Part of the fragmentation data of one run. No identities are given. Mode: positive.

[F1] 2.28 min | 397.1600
- 361.183: 3
- 397.160: 100

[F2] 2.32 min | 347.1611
- 112.100: 6
- 113.104: 3
- 143.096: 2
- 227.121: 8
- 228.104: 4
- 255.112: 40
- 256.097: 3
- 256.120: 4
- 273.123: 86
- 274.110: 12
- 274.134: 12
- 287.140: 6
- 315.099: 4
- 315.133: 100
- 316.137: 22
- 329.152: 12
- 330.156: 4
- 347.165: 53

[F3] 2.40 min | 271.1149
- 81.071: 1
- 85.029: 1
- 95.086: 1
- 109.102: 1
- 271.115: 100

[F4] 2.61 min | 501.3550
- 62.927: 2
- 68.913: 2
- 81.070: 3
- 102.091: 100
- 103.095: 5
- 118.087: 11
- 123.118: 8
- 184.171: 3
- 415.727: 3
- 501.354: 36

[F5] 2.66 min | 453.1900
- 59.970: 6
- 99.987: 6
- 109.014: 6
- 115.040: 14
- 148.841: 6
- 156.079: 9
- 186.041: 8
- 205.778: 6
- 291.099: 8
- 333.977: 7
- 453.186: 100

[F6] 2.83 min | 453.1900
- 51.082: 3
- 205.812: 3
- 205.955: 3
- 413.273: 4
- 432.509: 3
- 453.186: 100

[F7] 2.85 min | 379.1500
- 81.071: 5
- 123.118: 4
- 202.110: 4
- 221.799: 4
- 379.149: 100

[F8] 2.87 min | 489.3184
- 81.071: 6
- 87.064: 6
- 96.955: 6
- 102.093: 100
- 103.136: 6
- 123.118: 11
- 354.822: 6
- 403.985: 6
- 467.088: 6
- 473.255: 6
- 481.807: 8

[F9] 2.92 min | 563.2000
- 133.087: 4
- 254.014: 3
- 272.187: 3
- 527.234: 6
- 563.198: 100

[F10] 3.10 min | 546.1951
- 72.945: 5
- 89.061: 9
- 96.043: 5
- 111.149: 6
- 134.012: 5
- 172.945: 29
- 178.904: 5
- 190.954: 39
- 195.961: 24
- 213.973: 23
- 310.024: 6
- 361.171: 17
- 441.125: 100
- 442.138: 23
- 451.554: 6
- 459.136: 62
- 460.145: 20
- 477.149: 6

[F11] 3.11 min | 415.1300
- 72.907: 6
- 95.110: 7
- 181.087: 11
- 223.171: 7
- 299.137: 95
- 300.145: 32
- 329.855: 7
- 347.864: 13
- 375.857: 33
- 415.124: 100

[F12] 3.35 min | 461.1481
- 109.102: 1
- 112.992: 3
- 119.087: 1
- 131.003: 8
- 149.014: 5
- 207.035: 2
- 225.047: 7
- 285.084: 2
- 323.098: 2
- 341.105: 27
- 342.110: 8
- 359.121: 2
- 360.079: 1
- 397.135: 2
- 415.091: 4
- 415.142: 100
- 416.146: 24
- 417.152: 4

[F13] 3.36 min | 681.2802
- 51.014: 6
- 152.072: 8
- 299.138: 100
- 300.147: 13
- 429.176: 35

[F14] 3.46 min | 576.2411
- 69.889: 4
- 81.071: 4
- 89.060: 23
- 133.087: 21
- 154.934: 20
- 172.943: 42
- 190.953: 33
- 195.961: 14
- 213.971: 9
- 281.229: 5
- 435.157: 9
- 453.171: 19
- 471.171: 100
- 472.185: 25
- 473.179: 5
- 489.183: 51
- 490.194: 8
- 494.193: 6

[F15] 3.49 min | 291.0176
- 55.935: 17
- 114.056: 3
- 132.065: 32
- 133.065: 100
- 134.068: 12
- 160.060: 53
- 183.014: 9
- 194.005: 11
- 209.998: 14
- 223.979: 8
- 224.016: 13
- 224.040: 6
- 225.047: 6
- 228.008: 11
- 267.038: 3
- 268.003: 33
- 269.009: 4
- 286.013: 14

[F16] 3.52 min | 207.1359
- 84.960: 100
- 102.970: 25
- 115.964: 2
- 120.981: 11
- 125.986: 19
- 133.976: 1
- 138.993: 1
- 143.997: 48
- 145.002: 1
- 149.061: 1
- 162.009: 6
- 167.015: 2
- 184.971: 2
- 203.938: 3
- 207.136: 5

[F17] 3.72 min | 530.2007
- 56.966: 4
- 154.932: 13
- 172.943: 43
- 190.953: 37
- 195.959: 33
- 213.969: 24
- 327.162: 7
- 345.174: 8
- 363.184: 7
- 407.119: 14
- 425.130: 32
- 426.133: 9
- 443.141: 100
- 444.144: 27
- 445.139: 7
- 448.145: 3
- 466.158: 4
- 484.166: 4

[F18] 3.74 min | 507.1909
- 115.965: 15
- 121.103: 36
- 147.118: 11
- 172.945: 48
- 190.956: 49
- 195.961: 32
- 199.114: 14
- 213.973: 47
- 231.981: 9
- 270.198: 100
- 325.112: 9
- 327.132: 13
- 345.140: 29
- 347.138: 10
- 407.125: 16
- 425.131: 51
- 443.141: 96
- 444.150: 17

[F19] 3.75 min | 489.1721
- 56.966: 3
- 58.918: 3
- 89.060: 3
- 172.943: 24
- 190.956: 20
- 198.244: 3
- 214.004: 3
- 327.164: 7
- 345.180: 13
- 363.189: 7
- 407.128: 17
- 425.131: 30
- 426.139: 4
- 443.141: 100
- 444.145: 24

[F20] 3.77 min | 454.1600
- 60.048: 2
- 63.090: 3
- 81.070: 4
- 104.963: 3
- 141.035: 3
- 142.939: 100
- 202.110: 4
- 232.738: 3
- 279.035: 4
- 304.330: 4
- 413.273: 11

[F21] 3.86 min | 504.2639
- 58.961: 2
- 85.055: 2
- 145.032: 13
- 468.246: 2
- 486.262: 9
- 504.264: 100

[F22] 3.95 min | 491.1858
- 50.919: 6
- 64.970: 7
- 99.081: 11
- 135.082: 67
- 153.805: 7
- 154.935: 10
- 172.945: 41
- 190.956: 55
- 195.961: 28
- 213.972: 34
- 214.244: 7
- 363.723: 7
- 365.208: 9
- 427.153: 43
- 428.153: 10
- 445.157: 100
- 446.168: 15
- 491.179: 88

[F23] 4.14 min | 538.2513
- 51.450: 4
- 53.174: 4
- 58.806: 4
- 59.453: 4
- 73.000: 4
- 80.308: 4
- 81.320: 4
- 85.471: 4
- 95.205: 4
- 107.292: 5
- 502.234: 10
- 538.251: 100

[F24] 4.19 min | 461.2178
- 57.070: 3
- 133.066: 10
- 173.061: 6
- 197.099: 23
- 215.110: 29
- 225.130: 20
- 243.140: 6
- 267.173: 93
- 268.180: 11
- 285.184: 100
- 285.896: 5
- 286.191: 16
- 369.321: 5
- 420.323: 8

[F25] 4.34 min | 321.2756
- 72.081: 3
- 78.978: 3
- 81.071: 3
- 83.086: 3
- 84.081: 3
- 95.086: 5
- 107.086: 3
- 109.102: 4
- 125.097: 3
- 129.948: 3
- 149.025: 3
- 163.041: 12
- 209.151: 100
- 210.156: 11
- 211.152: 3
- 291.781: 3
- 321.280: 56

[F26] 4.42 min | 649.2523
- 67.055: 2
- 82.066: 2
- 134.114: 2
- 184.075: 2
- 199.791: 2
- 262.254: 3
- 264.268: 44
- 283.110: 4
- 299.107: 5
- 299.138: 100
- 300.142: 23
- 301.119: 2
- 326.130: 7
- 396.133: 3
- 406.448: 2
- 428.165: 3
- 494.482: 3

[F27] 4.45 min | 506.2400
- 59.061: 10
- 62.960: 6
- 81.071: 7
- 214.004: 30
- 318.201: 8
- 358.173: 8
- 373.173: 26
- 385.209: 29
- 386.209: 8
- 391.183: 11
- 393.176: 9
- 486.223: 29
- 504.235: 31
- 506.239: 100

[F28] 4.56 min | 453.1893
- 69.058: 5
- 81.070: 8
- 89.060: 5
- 104.107: 8
- 123.117: 7
- 184.075: 8
- 238.000: 6
- 380.146: 10
- 413.271: 14
- 453.189: 100

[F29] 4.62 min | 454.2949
- 86.097: 3
- 93.106: 3
- 104.108: 11
- 116.072: 19
- 119.087: 3
- 121.102: 3
- 147.119: 4
- 159.867: 3
- 175.114: 3
- 184.076: 21
- 209.770: 3
- 283.168: 100
- 284.172: 25
- 285.183: 3
- 339.231: 54
- 340.236: 17
- 403.297: 3
- 413.271: 6

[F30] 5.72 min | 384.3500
- 57.071: 23
- 69.071: 26
- 71.087: 20
- 81.071: 23
- 83.087: 34
- 86.098: 14
- 95.087: 26
- 97.102: 30
- 109.103: 17
- 111.118: 19
- 121.103: 16
- 135.119: 19
- 184.077: 100
- 262.258: 25
- 303.310: 19
- 321.314: 27
- 338.341: 87
- 339.345: 27

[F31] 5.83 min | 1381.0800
- 60.082: 1
- 81.071: 1
- 86.096: 15
- 95.086: 1
- 125.000: 2
- 146.982: 18
- 184.073: 100
- 185.077: 4
- 625.525: 1

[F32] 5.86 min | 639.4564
- 55.055: 1
- 67.055: 1
- 81.070: 2
- 87.045: 2
- 95.086: 2
- 107.087: 1
- 109.102: 2
- 217.083: 2
- 247.094: 2
- 279.237: 5
- 359.216: 78
- 360.221: 16
- 361.191: 4
- 361.232: 85
- 362.235: 18
- 621.456: 6
- 622.463: 2
- 639.456: 100

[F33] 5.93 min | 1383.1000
- 60.081: 2
- 86.096: 13
- 95.086: 1
- 104.108: 1
- 125.000: 3
- 146.982: 11
- 184.073: 100
- 185.077: 5
- 786.619: 1

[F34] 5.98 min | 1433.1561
- 57.070: 2
- 71.074: 2
- 71.086: 3
- 81.070: 4
- 86.096: 62
- 87.100: 4
- 95.086: 4
- 146.982: 100
- 147.986: 3
- 184.076: 12
- 631.574: 3
- 652.607: 2
- 653.612: 3
- 654.624: 13
- 655.628: 3
- 778.609: 3
- 837.694: 2
- 1312.279: 2

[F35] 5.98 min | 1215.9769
- 57.071: 2
- 63.954: 1
- 86.096: 14
- 108.847: 2
- 146.983: 16
- 178.992: 2
- 184.076: 8
- 184.931: 2
- 337.237: 3
- 339.250: 74
- 340.254: 13
- 361.232: 12
- 619.491: 100
- 620.493: 40
- 621.500: 3
- 641.481: 3
- 911.142: 2
- 996.156: 2

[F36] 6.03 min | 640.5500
- 57.071: 3
- 69.070: 1
- 71.086: 1
- 81.070: 1
- 89.060: 4
- 95.086: 1
- 97.102: 2
- 325.180: 1
- 325.216: 5
- 343.225: 1
- 359.221: 1
- 361.191: 4
- 361.232: 100
- 362.236: 15

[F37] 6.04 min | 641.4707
- 73.029: 1
- 89.061: 3
- 133.087: 1
- 325.217: 4
- 343.225: 1
- 359.223: 3
- 361.169: 4
- 361.191: 5
- 361.232: 100
- 362.235: 23
- 641.472: 23

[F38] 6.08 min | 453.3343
- 57.071: 2
- 71.086: 1
- 83.069: 1
- 155.072: 1
- 187.037: 100
- 188.040: 10
- 207.098: 1
- 282.281: 1
- 282.777: 1
- 413.275: 2
- 453.334: 36

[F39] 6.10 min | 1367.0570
- 57.071: 3
- 71.086: 3
- 81.070: 4
- 83.086: 2
- 86.096: 44
- 95.086: 4
- 109.102: 5
- 146.982: 100
- 184.073: 18
- 265.206: 2
- 457.817: 2
- 556.329: 3
- 625.522: 8
- 626.531: 5
- 698.074: 4
- 808.592: 4
- 810.611: 4

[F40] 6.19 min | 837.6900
- 57.071: 2
- 60.082: 2
- 71.073: 2
- 73.029: 2
- 81.070: 3
- 86.096: 43
- 87.045: 2
- 87.101: 6
- 95.086: 3
- 125.001: 2
- 146.982: 44
- 147.987: 2
- 184.073: 100
- 185.079: 6
- 654.625: 9
- 655.626: 2
- 778.605: 4
- 779.604: 2

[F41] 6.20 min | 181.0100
- 57.935: 3
- 98.962: 10
- 100.958: 2
- 105.035: 4
- 113.964: 12
- 114.957: 2
- 115.965: 1
- 116.972: 100
- 117.981: 5
- 118.968: 19
- 125.974: 4
- 131.975: 6
- 139.988: 82
- 140.070: 3
- 140.996: 17
- 141.960: 1
- 141.983: 8
- 148.964: 3

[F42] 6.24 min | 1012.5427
- 53.978: 3
- 71.074: 4
- 86.096: 45
- 95.086: 5
- 117.150: 3
- 133.103: 4
- 146.982: 100
- 383.853: 4
- 403.371: 3
- 625.529: 15
- 626.528: 5
- 739.930: 4
- 808.595: 6
- 809.603: 7

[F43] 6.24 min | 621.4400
- 264.272: 4
- 341.206: 35
- 343.221: 100
- 344.225: 21

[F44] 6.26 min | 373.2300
- 50.050: 6
- 90.976: 100
- 126.162: 7
- 327.226: 78
- 328.235: 14
- 338.791: 8

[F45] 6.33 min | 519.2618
- 57.071: 2
- 64.918: 1
- 104.108: 2
- 251.046: 9
- 252.053: 1
- 264.271: 1
- 307.109: 13
- 308.117: 4
- 363.171: 27
- 364.175: 12
- 365.182: 2
- 419.233: 10
- 420.244: 5
- 475.305: 3
- 476.305: 2
- 490.395: 1
- 502.510: 1
- 519.261: 100

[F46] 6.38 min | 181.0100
- 57.935: 2
- 97.064: 2
- 98.961: 7
- 105.035: 4
- 113.964: 15
- 116.972: 100
- 117.981: 5
- 118.967: 20
- 125.974: 5
- 131.975: 9
- 139.076: 7
- 139.988: 86
- 140.069: 2
- 140.996: 14
- 141.960: 2
- 141.983: 8
- 148.964: 6
- 159.971: 4

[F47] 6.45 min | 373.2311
- 59.050: 4
- 90.977: 90
- 125.921: 5
- 187.074: 5
- 255.061: 5
- 327.226: 100
- 328.236: 20
- 340.291: 5

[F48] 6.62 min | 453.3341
- 63.091: 2
- 87.044: 3
- 89.060: 4
- 90.977: 4
- 187.037: 100
- 188.043: 15
- 371.984: 3
- 413.272: 5
- 422.163: 3
- 453.332: 25

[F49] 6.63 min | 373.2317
- 50.968: 3
- 86.005: 4
- 90.977: 100
- 158.966: 6
- 269.756: 5
- 327.226: 100
- 328.236: 21

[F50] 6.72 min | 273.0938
- 57.071: 1
- 61.954: 1
- 87.044: 1
- 88.076: 1
- 106.087: 2
- 150.104: 1
- 203.144: 1
- 233.078: 1
- 248.815: 1
- 254.251: 1
- 261.252: 1
- 261.282: 1
- 273.094: 100

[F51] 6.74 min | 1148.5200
- 73.047: 11
- 86.096: 39
- 91.057: 37
- 116.061: 4
- 146.982: 100
- 167.057: 7
- 196.106: 5
- 225.045: 6
- 285.013: 24
- 299.066: 22
- 306.708: 5
- 355.077: 22
- 356.074: 8
- 357.075: 7
- 359.035: 25
- 360.036: 6
- 407.490: 5
- 570.312: 5

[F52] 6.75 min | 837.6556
- 73.029: 4
- 86.096: 50
- 87.044: 3
- 87.100: 3
- 90.977: 4
- 95.086: 4
- 125.001: 3
- 146.982: 64
- 147.988: 3
- 184.073: 100
- 226.955: 12
- 362.933: 3
- 508.148: 3
- 644.086: 3
- 653.555: 3
- 654.636: 4
- 655.624: 4
- 759.023: 3

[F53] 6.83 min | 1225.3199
- 73.048: 23
- 91.057: 100
- 146.982: 31
- 167.055: 27
- 285.009: 25
- 286.013: 11
- 287.012: 21
- 299.062: 31
- 300.068: 17
- 301.064: 19
- 355.071: 28
- 356.072: 26
- 357.068: 28
- 358.074: 18
- 359.034: 20
- 360.036: 16
- 361.034: 22
- 429.093: 7

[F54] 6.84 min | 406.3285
- 69.070: 4
- 83.086: 4
- 106.909: 4
- 135.005: 19
- 139.053: 4
- 172.101: 5
- 184.073: 42
- 250.082: 5
- 322.182: 5
- 360.323: 100
- 361.333: 26
- 406.330: 74

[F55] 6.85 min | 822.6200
- 57.071: 2
- 67.055: 2
- 69.070: 1
- 71.086: 2
- 81.070: 3
- 86.096: 38
- 95.086: 2
- 125.001: 4
- 146.982: 35
- 162.957: 3
- 184.073: 100
- 185.079: 3
- 236.183: 2
- 250.922: 2
- 395.183: 2
- 448.713: 2

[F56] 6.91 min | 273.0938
- 87.045: 2
- 118.973: 1
- 120.011: 1
- 150.104: 4
- 232.159: 1
- 233.078: 1
- 254.250: 1
- 273.094: 100

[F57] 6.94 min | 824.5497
- 57.071: 2
- 60.081: 2
- 76.038: 2
- 81.070: 2
- 86.096: 32
- 95.086: 2
- 125.001: 6
- 143.119: 2
- 146.982: 17
- 162.958: 9
- 184.073: 100
- 185.078: 4
- 198.091: 2
- 283.266: 3
- 411.222: 2
- 546.590: 2
- 641.597: 2

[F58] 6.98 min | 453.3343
- 70.882: 3
- 89.061: 5
- 90.977: 8
- 158.966: 5
- 187.037: 100
- 188.042: 12
- 289.928: 4
- 392.919: 4
- 398.778: 4
- 413.273: 6
- 453.334: 31

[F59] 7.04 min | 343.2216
- 87.045: 10
- 89.060: 6
- 90.977: 13
- 107.968: 10
- 238.137: 6
- 299.166: 6
- 299.197: 18
- 343.223: 100

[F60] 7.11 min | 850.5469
- 57.071: 5
- 67.055: 3
- 81.071: 5
- 83.086: 4
- 85.102: 3
- 86.096: 55
- 95.086: 3
- 97.102: 3
- 125.001: 4
- 146.982: 100
- 184.073: 89
- 401.970: 3
- 577.526: 4
- 599.504: 4
- 600.513: 3
- 723.506: 5
- 782.569: 5
- 783.582: 5

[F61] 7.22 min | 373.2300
- 57.012: 3
- 65.087: 3
- 90.977: 100
- 126.864: 4
- 158.053: 4
- 196.052: 4
- 196.226: 4
- 327.226: 86
- 328.235: 23

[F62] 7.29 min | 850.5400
- 57.071: 3
- 69.070: 4
- 81.070: 4
- 86.096: 52
- 95.086: 4
- 97.102: 3
- 109.103: 3
- 125.001: 3
- 146.982: 100
- 184.073: 82
- 185.079: 4
- 324.130: 3
- 526.301: 3
- 577.528: 4
- 599.506: 7
- 600.508: 3
- 653.379: 3
- 782.584: 4

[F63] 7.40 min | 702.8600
- 90.977: 64
- 154.110: 3
- 158.964: 56
- 184.076: 26
- 226.951: 100
- 294.941: 7
- 362.929: 6

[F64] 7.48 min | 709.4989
- 90.977: 37
- 111.124: 6
- 402.088: 8
- 641.511: 100
- 642.515: 72
- 643.525: 7

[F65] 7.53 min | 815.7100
- 60.081: 3
- 86.096: 10
- 125.000: 4
- 146.983: 4
- 184.073: 100
- 185.077: 10
- 186.081: 2

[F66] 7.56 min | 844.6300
- 57.034: 2
- 57.070: 3
- 65.958: 2
- 69.070: 3
- 71.086: 4
- 81.070: 4
- 83.086: 4
- 86.096: 29
- 93.070: 3
- 146.982: 31
- 184.073: 100
- 387.358: 4
- 402.204: 3
- 505.521: 3
- 530.854: 3

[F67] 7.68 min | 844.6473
- 57.070: 2
- 60.081: 2
- 69.070: 1
- 71.086: 2
- 83.086: 1
- 86.096: 16
- 95.086: 1
- 97.101: 1
- 104.107: 1
- 125.000: 3
- 146.982: 12
- 184.073: 100
- 185.077: 5

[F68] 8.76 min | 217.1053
- 73.029: 1
- 128.952: 4
- 146.963: 2
- 154.943: 1
- 155.072: 1
- 172.953: 7
- 176.935: 6
- 176.974: 8
- 177.970: 3
- 193.947: 7
- 194.919: 3
- 194.944: 100
- 194.985: 3
- 195.943: 11
- 198.114: 2
- 200.128: 24
- 212.954: 7
- 217.105: 17

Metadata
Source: Homo sapiens
Acquired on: Q Exactive
Preparation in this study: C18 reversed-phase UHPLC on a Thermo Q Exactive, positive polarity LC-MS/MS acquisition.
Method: C18 RP-UHPLC, positive mode, Q Exactive
Material: blood plasma
Study: ONR HumanStudy
